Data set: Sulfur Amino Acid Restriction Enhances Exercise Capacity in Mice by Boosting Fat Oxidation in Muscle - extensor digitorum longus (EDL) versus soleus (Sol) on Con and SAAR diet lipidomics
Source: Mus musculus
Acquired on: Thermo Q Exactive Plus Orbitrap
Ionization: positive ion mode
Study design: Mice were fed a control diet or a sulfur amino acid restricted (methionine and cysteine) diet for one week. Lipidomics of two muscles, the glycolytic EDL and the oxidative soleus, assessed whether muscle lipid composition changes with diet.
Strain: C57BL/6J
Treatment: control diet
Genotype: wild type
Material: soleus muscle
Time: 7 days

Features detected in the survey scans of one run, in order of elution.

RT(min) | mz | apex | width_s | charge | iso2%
16.48 | 413.265 | 3.0e5 | 81 | - | -
16.50 | 841.714 | 1.2e6 | 10 | 1 | -
16.50 | 627.451 | 6.5e5 | 11 | 1 | -
16.50 | 668.595 | 2.9e5 | 7 | - | -
16.50 | 720.519 | 2.5e5 | 6 | - | -
16.53 | 628.602 | 1.1e6 | 10 | 1 | -
16.53 | 538.538 | 3.0e5 | 152 | - | -
16.53 | 767.676 | 2.6e5 | 99 | - | -
16.53 | 572.447 | 2.5e5 | 49 | - | -
16.55 | 764.639 | 2.2e6 | 15 | 1 | 13
16.55 | 621.544 | 9.1e5 | 11 | 1 | -
16.55 | 758.605 | 9.0e5 | 13 | 1 | -
16.55 | 666.602 | 7.9e5 | 14 | - | -
16.55 | 818.663 | 6.4e5 | 10 | 1 | -
16.55 | 700.551 | 6.1e5 | 8 | - | -
16.55 | 666.639 | 5.8e5 | 13 | 1 | -
16.55 | 644.560 | 4.2e5 | 15 | 1 | -
16.55 | 264.268 | 2.6e5 | 15 | - | -
16.57 | 643.527 | 2.3e6 | 13 | 1 | 7
16.57 | 730.351 | 1.4e6 | 11 | 1 | -
16.57 | 807.474 | 1.2e6 | 10 | 1 | -
16.57 | 938.765 | 9.8e5 | 21 | 1 | 23
16.57 | 720.649 | 7.7e5 | 13 | 1 | -
16.57 | 691.526 | 6.0e5 | 10 | 1 | -
16.57 | 958.733 | 5.0e5 | 56 | 1 | -
16.57 | 912.750 | 4.0e5 | 27 | - | -
16.57 | 381.299 | 3.0e5 | 11 | - | -
16.57 | 777.718 | 2.5e5 | 85 | - | -
16.60 | 603.535 | 2.3e6 | 13 | 1 | 10
16.60 | 680.702 | 1.8e6 | 10 | 1 | -
16.60 | 918.739 | 1.5e6 | 27 | 1 | -
16.60 | 848.696 | 1.3e6 | 17 | 1 | -
16.60 | 694.718 | 1.0e6 | 10 | 1 | -
16.60 | 608.597 | 7.0e5 | 10 | 1 | -
16.60 | 666.687 | 5.6e5 | 17 | 1 | -
16.60 | 760.621 | 4.1e5 | 10 | 1 | 38
16.60 | 808.665 | 3.9e5 | 14 | 1 | -
16.60 | 708.649 | 3.8e5 | 10 | - | -
16.60 | 802.653 | 3.7e5 | 8 | - | -
16.60 | 600.556 | 3.1e5 | 17 | - | -
